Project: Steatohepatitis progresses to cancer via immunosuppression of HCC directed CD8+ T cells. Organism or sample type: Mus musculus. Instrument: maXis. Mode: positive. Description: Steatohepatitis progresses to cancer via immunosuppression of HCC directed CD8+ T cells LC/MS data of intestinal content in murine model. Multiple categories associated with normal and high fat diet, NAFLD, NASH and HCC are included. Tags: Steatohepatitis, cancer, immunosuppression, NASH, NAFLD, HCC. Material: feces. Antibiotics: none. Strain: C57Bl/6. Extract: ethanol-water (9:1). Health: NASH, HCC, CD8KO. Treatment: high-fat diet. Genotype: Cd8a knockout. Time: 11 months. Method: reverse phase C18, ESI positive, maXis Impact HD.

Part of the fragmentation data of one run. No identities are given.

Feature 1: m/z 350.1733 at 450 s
[
136.054 100%;
350.173 85%;
124.118 50%;
184.074 33%;
348.331 32%;
123.121 20%;
190.999 19%;
325.164 19%;
216.154 17%;
256.157 16%;
272.040 15%;
138.059 14%;
137.063 13%;
158.018 13%
]

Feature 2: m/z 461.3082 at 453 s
[
461.307 100%;
162.024 81%;
444.280 49%;
265.257 40%;
116.017 20%;
130.050 19%;
415.187 9%;
123.127 8%;
400.335 8%;
459.194 8%;
428.330 8%;
218.955 7%;
305.141 7%;
442.354 7%
]

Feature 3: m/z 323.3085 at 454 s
[
323.311 100%;
305.301 68%;
109.076 49%;
306.298 25%;
112.031 15%;
257.116 15%;
321.236 15%;
234.169 15%;
165.098 14%;
115.968 14%;
262.255 13%;
100.992 13%;
284.693 13%;
285.693 13%
]

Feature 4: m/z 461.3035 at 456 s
[
461.303 100%;
265.254 40%;
162.022 31%;
139.113 25%;
459.297 22%;
189.132 21%;
123.082 20%;
290.284 20%;
97.106 19%;
343.023 19%;
247.239 18%;
126.134 17%;
147.119 16%;
239.190 16%
]

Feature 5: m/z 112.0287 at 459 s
[
112.029 100%;
93.021 73%;
108.517 30%;
109.527 24%;
99.532 13%;
100.511 8%;
103.020 4%
]

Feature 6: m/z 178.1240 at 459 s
[
178.125 100%;
149.013 16%;
167.024 16%;
145.963 12%;
154.971 10%;
159.010 10%;
135.104 9%
]

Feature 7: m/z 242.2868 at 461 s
[
242.288 100%;
205.232 4%;
131.087 3%;
152.060 3%;
81.070 3%;
99.010 3%;
206.126 3%;
209.106 2%;
114.057 2%;
235.100 2%;
227.152 2%;
207.109 2%
]

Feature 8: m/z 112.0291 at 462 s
[
112.031 100%;
90.015 38%;
100.013 20%;
109.020 14%;
93.023 14%;
98.986 12%;
96.008 6%
]

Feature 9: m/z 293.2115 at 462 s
[
293.213 100%;
228.055 16%;
120.092 11%;
256.030 11%;
269.193 10%;
283.253 10%;
239.046 9%;
221.108 8%;
243.101 8%;
235.246 8%;
140.105 7%;
167.023 7%;
249.071 7%;
291.276 6%
]

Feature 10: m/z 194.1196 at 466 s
[
194.121 100%;
135.046 39%;
147.055 11%;
173.099 9%;
164.982 9%;
178.040 8%;
131.002 7%;
188.968 7%;
125.965 7%;
149.012 5%;
109.098 4%
]

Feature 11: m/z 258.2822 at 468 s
[
258.280 100%;
131.003 27%;
149.013 16%;
223.049 15%;
172.953 15%;
227.118 15%;
183.095 13%;
195.096 11%;
245.150 11%;
196.102 10%;
154.937 10%;
223.171 10%;
241.156 10%;
167.027 10%
]

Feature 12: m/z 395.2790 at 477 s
[
395.283 100%;
393.245 16%;
299.158 13%;
81.070 12%;
375.305 11%;
227.144 11%;
121.102 10%;
153.949 10%;
366.206 10%;
123.121 10%;
135.119 9%;
262.038 9%;
250.225 9%;
317.660 9%
]

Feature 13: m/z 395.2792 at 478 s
[
395.280 100%;
123.118 14%;
299.161 13%;
199.079 10%;
109.100 9%;
344.225 8%;
219.112 7%;
122.010 7%;
133.103 7%;
380.280 6%;
137.028 6%;
158.048 6%;
165.069 6%;
264.264 6%
]

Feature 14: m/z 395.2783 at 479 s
[
395.280 100%;
119.085 10%;
312.122 8%;
97.073 6%;
299.172 6%;
135.113 6%;
228.086 6%;
350.276 5%;
385.743 5%;
380.275 5%;
216.140 5%;
376.283 5%;
264.265 5%;
349.275 5%
]

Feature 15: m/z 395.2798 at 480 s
[
395.278 100%;
81.019 6%;
189.167 6%;
299.162 5%;
393.339 5%;
312.204 5%;
229.087 4%;
155.048 4%;
189.089 4%;
110.107 4%;
179.976 4%;
340.227 4%;
171.138 4%;
205.056 3%
]

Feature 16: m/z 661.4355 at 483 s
[
229.156 100%;
661.437 21%;
258.092 7%;
230.164 7%;
224.102 6%;
345.657 5%;
561.182 5%;
205.135 5%;
478.330 5%;
251.244 5%;
346.674 5%;
167.113 5%;
173.078 4%;
365.143 4%
]

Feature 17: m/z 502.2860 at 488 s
[
451.279 100%;
479.269 63%;
433.262 57%;
415.253 38%;
452.277 35%;
499.341 34%;
398.247 21%;
480.277 19%;
434.265 18%;
499.376 17%;
479.230 13%;
397.244 12%;
434.227 11%;
93.071 11%
]

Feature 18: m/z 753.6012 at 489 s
[
359.297 100%;
184.075 38%;
360.301 32%;
361.283 15%;
341.287 10%;
750.539 9%;
751.553 8%;
163.148 7%;
121.104 7%;
249.187 7%;
203.180 6%;
610.529 6%;
387.306 5%;
277.218 5%
]

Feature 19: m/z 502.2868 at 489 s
[
433.266 100%;
451.274 79%;
479.273 54%;
415.258 25%;
499.371 25%;
452.273 21%;
499.338 19%;
410.764 14%;
166.069 12%;
398.248 12%;
397.332 12%;
498.491 11%;
384.166 11%;
397.192 11%
]

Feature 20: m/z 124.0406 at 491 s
[
124.040 100%;
97.076 3%
]

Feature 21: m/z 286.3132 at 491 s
[
286.313 100%;
173.097 16%;
194.117 14%;
284.297 14%;
128.078 12%;
135.117 11%;
275.258 11%;
95.085 10%;
131.069 10%;
204.120 9%;
149.016 7%;
242.030 7%;
284.332 7%
]

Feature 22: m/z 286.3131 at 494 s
[
286.311 100%;
127.117 24%;
81.070 20%;
112.030 16%;
276.157 16%;
239.241 16%;
159.083 12%;
284.302 12%;
277.267 11%;
131.005 11%;
150.141 10%;
219.004 9%;
211.039 8%;
256.001 7%
]

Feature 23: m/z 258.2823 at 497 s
[
258.282 100%;
149.014 24%;
120.090 15%;
82.074 14%;
89.063 14%;
130.998 13%;
189.118 13%;
223.159 11%;
198.105 11%;
85.099 10%;
243.182 10%;
255.161 10%;
111.081 9%;
184.988 9%
]

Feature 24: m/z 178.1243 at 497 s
[
178.126 100%;
119.053 39%;
162.023 13%;
158.961 9%;
167.026 8%
]

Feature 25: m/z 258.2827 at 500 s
[
258.281 100%;
239.170 24%;
223.056 16%;
120.105 11%;
220.120 9%;
221.126 9%;
211.129 8%;
234.140 7%;
166.980 7%;
184.999 7%;
110.106 7%;
241.102 6%;
127.043 6%;
128.156 6%
]

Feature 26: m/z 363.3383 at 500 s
[
363.341 100%;
149.108 71%;
345.333 71%;
346.326 18%;
169.148 15%;
150.114 12%;
361.247 9%;
273.151 9%;
212.205 8%;
214.974 7%;
325.931 7%;
329.260 7%;
355.289 7%;
221.092 7%
]

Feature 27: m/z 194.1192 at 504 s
[
135.050 100%;
88.027 51%;
149.006 48%;
136.050 45%;
98.064 43%;
118.982 36%;
148.987 33%;
153.108 24%;
166.121 16%
]

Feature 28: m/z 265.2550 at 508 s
[
265.256 100%;
247.244 24%;
121.102 19%;
83.085 12%;
135.118 10%;
163.147 9%;
149.131 9%;
109.101 9%;
93.070 8%;
191.182 8%;
97.102 8%;
81.070 8%;
111.115 7%;
123.119 6%
]

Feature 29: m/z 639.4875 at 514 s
[
357.234 100%;
339.224 94%;
639.489 91%;
375.243 33%;
321.213 22%;
340.229 15%;
358.238 9%;
322.217 6%;
376.246 6%;
323.260 5%;
343.223 4%;
636.382 4%;
339.297 3%;
604.549 3%
]

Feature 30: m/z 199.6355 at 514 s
[
181.159 100%;
81.069 88%;
163.152 53%;
181.058 50%;
113.038 46%;
175.991 45%;
197.125 45%;
111.084 41%;
139.085 39%;
182.114 37%;
188.126 32%;
176.973 29%;
95.083 26%
]

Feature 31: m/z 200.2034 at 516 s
[
200.204 100%;
83.081 14%;
170.117 8%;
182.137 8%;
84.080 7%;
85.098 7%;
181.166 5%;
97.099 4%
]

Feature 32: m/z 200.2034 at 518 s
[
200.202 100%;
182.135 12%;
168.172 12%;
83.084 10%;
84.081 9%;
103.057 8%;
173.023 7%;
181.168 7%;
146.965 7%;
169.107 5%
]

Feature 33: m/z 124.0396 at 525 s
[
124.039 100%;
81.072 3%
]

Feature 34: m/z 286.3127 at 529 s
[
286.311 100%;
243.139 7%;
257.246 6%;
266.159 5%;
203.108 5%;
224.136 5%;
254.135 5%;
113.064 4%;
284.154 4%;
82.065 4%;
267.150 4%;
83.083 4%;
139.155 4%;
196.098 3%
]

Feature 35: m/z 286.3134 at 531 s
[
286.313 100%;
233.139 12%;
245.138 10%;
275.260 9%;
202.109 9%;
224.136 8%;
223.114 8%;
220.937 7%;
224.094 6%;
255.158 6%;
99.119 6%;
169.087 6%;
236.126 6%;
254.146 5%
]

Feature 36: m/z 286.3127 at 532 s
[
286.313 100%;
257.252 17%;
254.143 16%;
158.133 13%;
225.142 10%;
226.149 10%;
232.140 9%;
268.303 9%;
269.259 9%;
206.110 9%;
147.119 8%;
171.023 8%;
267.196 7%;
153.060 6%
]

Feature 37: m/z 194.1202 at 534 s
[
194.119 100%;
135.045 47%;
105.033 7%;
188.022 6%
]

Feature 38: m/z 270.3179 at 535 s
[
270.319 100%;
251.119 13%;
212.034 13%;
122.056 11%;
210.112 10%;
109.098 10%;
167.065 9%;
240.142 9%;
79.054 8%;
238.122 8%;
208.099 7%;
239.058 7%;
240.128 7%;
119.996 7%
]

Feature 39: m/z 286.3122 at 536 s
[
286.313 100%;
284.156 18%;
223.100 9%;
95.928 8%;
95.088 7%;
245.123 6%;
255.145 6%;
243.017 6%;
138.139 5%;
191.180 5%;
269.227 5%;
255.066 5%;
140.122 5%;
83.084 5%
]

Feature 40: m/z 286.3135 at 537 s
[
286.314 100%;
229.114 11%;
232.143 7%;
257.256 6%;
188.119 6%;
266.158 6%;
278.840 5%;
210.116 5%;
254.150 5%;
227.181 4%;
192.079 3%;
195.096 3%;
268.269 3%;
215.200 3%
]

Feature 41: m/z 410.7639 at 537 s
[
343.195 100%;
410.767 55%;
361.209 39%;
163.021 17%;
372.787 12%;
161.135 11%;
86.091 11%;
331.223 11%;
362.208 10%;
362.253 9%;
332.234 8%;
107.051 8%;
141.128 8%;
343.121 8%
]

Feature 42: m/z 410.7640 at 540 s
[
343.194 100%;
410.762 100%;
344.198 27%;
361.206 27%;
380.264 22%;
161.134 18%;
283.166 16%;
331.217 16%;
340.246 15%;
367.301 15%;
395.305 15%;
362.265 14%;
363.217 14%;
183.068 14%
]

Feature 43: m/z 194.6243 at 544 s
[
192.123 100%;
135.048 82%;
149.871 44%;
108.050 36%;
177.102 34%;
131.003 32%;
176.054 25%
]

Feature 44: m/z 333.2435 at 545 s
[
310.228 100%;
301.224 71%;
310.732 31%;
301.724 19%;
259.124 15%;
245.108 12%;
311.189 10%;
302.223 9%;
311.228 8%;
273.141 8%;
304.241 8%;
231.098 7%;
241.117 7%;
199.065 6%
]

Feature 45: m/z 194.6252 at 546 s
[
135.045 100%;
167.024 59%;
183.116 41%;
185.053 39%;
133.082 35%;
174.114 35%;
89.061 34%;
131.007 34%;
192.123 34%;
136.051 31%
]

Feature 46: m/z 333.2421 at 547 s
[
310.229 100%;
310.732 34%;
217.078 29%;
313.181 23%;
273.136 22%;
301.225 18%;
294.193 17%;
231.091 17%;
311.197 17%;
301.731 16%;
183.043 14%;
245.109 14%;
218.141 14%;
167.027 13%
]

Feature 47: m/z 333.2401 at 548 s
[
310.229 100%;
301.220 35%;
206.127 32%;
287.154 29%;
311.193 27%;
310.729 24%;
259.120 23%;
301.732 21%;
245.111 19%;
269.143 18%;
329.200 17%;
295.226 17%;
255.128 15%;
273.141 15%
]

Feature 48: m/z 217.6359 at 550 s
[
131.004 100%;
197.122 96%;
183.117 94%;
149.014 87%;
206.129 60%;
192.120 54%;
95.087 37%;
167.024 37%;
207.125 36%;
213.132 31%;
99.085 30%;
81.070 29%;
194.117 28%;
158.069 25%
]

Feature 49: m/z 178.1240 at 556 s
[
178.126 100%;
136.091 10%;
154.931 9%;
173.077 9%;
119.052 7%;
98.977 6%;
119.016 6%;
167.023 4%
]

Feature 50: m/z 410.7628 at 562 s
[
343.195 100%;
361.204 90%;
410.765 82%;
344.204 28%;
362.205 22%;
184.077 20%;
335.192 16%;
367.256 14%;
394.337 14%;
371.757 13%;
111.116 12%;
283.202 12%;
211.122 11%;
124.998 11%
]

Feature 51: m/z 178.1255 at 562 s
[
178.124 100%;
149.013 14%;
131.004 10%;
148.042 9%;
162.054 9%;
136.082 7%;
138.106 7%;
172.972 7%;
161.137 5%
]

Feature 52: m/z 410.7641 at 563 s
[
410.768 100%;
343.197 66%;
361.208 46%;
371.270 24%;
86.097 23%;
163.017 23%;
150.060 21%;
380.273 20%;
184.078 17%;
166.060 16%;
343.145 12%;
363.202 11%;
331.205 11%;
381.285 11%
]

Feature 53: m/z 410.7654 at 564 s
[
343.200 100%;
410.763 56%;
344.206 29%;
361.206 28%;
133.033 14%;
121.099 12%;
184.072 10%;
371.211 9%;
86.097 8%;
150.060 8%;
83.088 7%;
357.223 7%;
313.200 7%;
257.107 7%
]

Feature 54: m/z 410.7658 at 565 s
[
343.197 100%;
410.765 60%;
361.196 36%;
344.199 17%;
371.267 14%;
337.205 12%;
371.772 10%;
212.782 10%;
252.855 10%;
328.383 9%;
375.191 9%;
389.773 9%;
344.652 9%;
362.217 9%
]

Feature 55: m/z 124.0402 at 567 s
[
124.041 100%;
108.047 3%;
80.049 2%;
84.958 2%;
84.045 2%
]

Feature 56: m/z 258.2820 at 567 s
[
258.282 100%;
117.033 12%;
202.994 9%;
119.002 8%;
215.864 8%;
214.130 8%;
236.139 8%;
231.882 7%;
239.171 7%;
256.269 7%;
221.987 6%;
126.032 6%;
153.068 6%;
223.049 6%
]

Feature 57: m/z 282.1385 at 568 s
[
252.125 100%;
282.139 61%;
264.129 37%;
241.125 33%;
222.122 23%;
229.124 20%;
243.124 15%;
207.096 14%;
236.144 11%;
230.100 10%;
217.127 9%;
254.143 9%;
213.091 9%;
215.013 8%
]

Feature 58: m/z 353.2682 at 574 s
[
353.268 100%;
184.075 16%;
264.272 9%;
340.194 6%;
351.767 6%;
343.303 6%;
344.157 5%;
97.103 5%;
314.155 4%;
184.050 4%;
222.049 4%;
90.058 4%;
331.168 4%;
109.105 4%
]

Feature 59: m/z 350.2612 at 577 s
[
331.218 100%;
240.244 29%;
313.220 26%;
112.029 25%;
201.167 25%;
330.258 25%;
331.294 25%;
314.204 22%;
184.072 22%;
332.219 22%;
329.245 21%;
149.018 18%;
225.073 18%;
167.021 17%
]

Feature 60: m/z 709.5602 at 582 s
[
184.075 100%;
353.269 30%;
706.540 29%;
379.284 24%;
707.545 15%;
185.079 10%;
125.001 6%;
380.288 6%;
354.270 5%;
186.081 3%;
363.270 2%
]

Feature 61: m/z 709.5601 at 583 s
[
184.076 100%;
379.285 37%;
353.268 34%;
706.539 27%;
707.544 11%;
354.273 9%;
185.079 8%;
380.285 5%;
125.001 4%;
355.280 2%;
186.082 2%
]

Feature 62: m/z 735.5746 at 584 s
[
184.075 100%;
379.284 91%;
732.553 23%;
380.286 22%;
733.559 11%;
185.079 7%;
381.294 3%;
124.999 3%;
343.193 2%
]

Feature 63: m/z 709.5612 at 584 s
[
184.075 100%;
706.536 26%;
353.268 23%;
379.282 23%;
707.541 12%;
354.271 7%;
185.078 7%;
380.286 4%;
125.001 4%
]

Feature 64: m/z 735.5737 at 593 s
[
379.284 100%;
184.075 75%;
732.554 24%;
380.287 22%;
733.550 10%;
185.079 6%;
381.290 3%;
376.273 2%
]

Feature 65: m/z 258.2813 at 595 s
[
258.282 100%;
239.136 12%;
174.064 8%;
149.013 7%;
207.133 7%;
101.057 6%;
256.280 6%;
109.100 6%;
207.116 5%
]

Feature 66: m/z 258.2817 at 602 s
[
258.283 100%;
216.137 10%;
83.083 9%;
229.140 8%;
174.096 8%;
207.132 6%;
149.015 4%
]

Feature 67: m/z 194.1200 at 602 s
[
194.119 100%;
135.045 19%;
151.148 8%;
97.096 5%
]

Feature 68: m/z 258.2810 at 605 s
[
258.283 100%;
174.070 15%;
245.163 11%;
113.131 10%;
193.125 10%;
214.087 10%;
151.117 9%;
173.085 9%;
147.170 8%;
223.055 7%;
147.120 7%;
238.229 7%;
167.141 6%;
175.149 6%
]

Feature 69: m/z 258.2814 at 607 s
[
258.283 100%;
84.103 10%;
177.043 10%;
203.881 8%
]

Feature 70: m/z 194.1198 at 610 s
[
194.120 100%;
135.046 11%;
89.056 8%;
135.765 4%
]

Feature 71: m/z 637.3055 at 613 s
[
637.306 100%;
581.243 32%;
393.089 12%;
582.248 12%;
337.024 12%;
525.178 11%;
394.093 5%;
469.121 4%;
526.193 3%;
295.107 2%;
635.499 2%;
260.997 2%;
635.430 2%;
161.133 1%
]

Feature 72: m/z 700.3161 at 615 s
[
659.289 100%;
184.076 75%;
660.289 35%;
661.292 6%;
185.077 5%;
563.502 4%;
677.290 3%;
124.999 3%;
637.310 3%
]

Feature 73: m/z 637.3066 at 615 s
[
637.307 100%;
581.248 66%;
337.027 33%;
582.250 27%;
393.088 24%;
525.177 23%;
583.249 8%;
147.120 6%;
338.033 6%;
469.123 6%;
526.181 4%;
394.090 4%;
239.044 3%;
227.041 3%
]

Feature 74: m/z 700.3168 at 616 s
[
659.289 100%;
184.075 85%;
660.292 41%;
661.300 7%;
124.999 4%;
337.276 3%;
637.309 3%;
185.078 3%;
698.357 3%;
677.291 2%
]

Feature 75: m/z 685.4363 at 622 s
[
685.438 100%;
683.561 6%;
609.401 3%;
305.187 3%;
496.285 3%;
683.844 2%;
551.344 2%;
259.983 2%;
524.289 2%;
665.463 2%;
175.118 2%;
341.171 2%;
279.868 2%;
362.198 2%
]

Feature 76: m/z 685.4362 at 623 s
[
685.439 100%;
204.088 5%;
665.460 5%;
496.262 4%;
671.797 4%;
366.313 4%;
313.276 4%;
683.553 3%;
683.502 3%;
241.187 3%;
658.340 3%;
658.929 3%;
529.906 3%;
192.958 2%
]

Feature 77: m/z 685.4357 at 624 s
[
685.436 100%;
682.544 7%;
184.074 4%;
683.073 4%;
580.370 3%;
683.535 3%;
683.424 3%;
353.183 3%;
363.218 3%;
339.295 3%;
351.189 3%;
553.331 3%;
643.389 3%;
552.337 2%
]

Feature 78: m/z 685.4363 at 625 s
[
685.436 100%;
665.470 5%;
682.539 4%;
497.277 3%;
627.428 3%;
272.169 2%;
465.121 2%;
559.905 2%;
617.679 2%;
490.163 2%;
276.148 2%;
165.139 2%;
608.401 2%;
536.830 2%
]

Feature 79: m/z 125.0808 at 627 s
[
124.041 100%;
124.087 43%;
125.041 21%;
125.067 17%;
125.085 11%;
124.019 4%;
125.021 3%
]

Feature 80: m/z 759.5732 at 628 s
[
184.075 100%;
756.548 21%;
759.574 11%;
755.542 10%;
146.983 5%;
185.077 4%;
572.477 3%;
757.560 3%;
86.098 3%;
573.478 3%;
125.001 3%;
696.463 2%;
550.491 2%
]

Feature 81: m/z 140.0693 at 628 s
[
140.069 100%;
123.080 13%;
82.064 8%
]

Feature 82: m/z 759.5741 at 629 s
[
184.076 100%;
756.546 21%;
759.573 15%;
755.541 12%;
146.984 9%;
757.554 6%;
185.079 5%;
125.001 4%;
696.469 4%;
572.476 4%;
550.490 2%;
697.470 2%
]

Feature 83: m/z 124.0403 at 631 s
[
124.040 100%;
80.050 3%
]

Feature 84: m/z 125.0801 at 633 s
[
86.928 100%;
80.052 69%;
122.026 50%
]

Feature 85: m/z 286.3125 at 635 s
[
286.315 100%;
284.296 19%;
268.302 12%;
140.039 11%;
125.128 11%;
240.268 11%;
85.107 9%;
112.120 8%;
179.159 8%;
165.057 7%;
107.085 6%
]

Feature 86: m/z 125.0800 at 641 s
[
122.024 100%
]

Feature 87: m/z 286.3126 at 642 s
[
286.314 100%;
284.286 10%;
115.072 8%;
248.249 5%;
127.146 5%;
160.108 5%;
269.296 5%;
108.088 3%
]

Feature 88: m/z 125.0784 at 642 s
[
108.083 100%;
116.970 70%
]

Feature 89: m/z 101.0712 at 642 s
[
101.071 100%;
98.007 9%
]

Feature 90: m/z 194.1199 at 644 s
[
194.119 100%;
135.045 14%;
152.076 9%;
89.059 5%;
169.990 4%
]

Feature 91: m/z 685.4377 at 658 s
[
685.436 100%;
664.462 4%;
132.102 3%;
665.484 3%;
439.207 3%;
328.078 2%;
683.568 2%;
184.077 2%;
437.223 2%;
133.107 1%;
440.224 1%;
263.131 1%;
496.273 1%;
197.081 1%
]
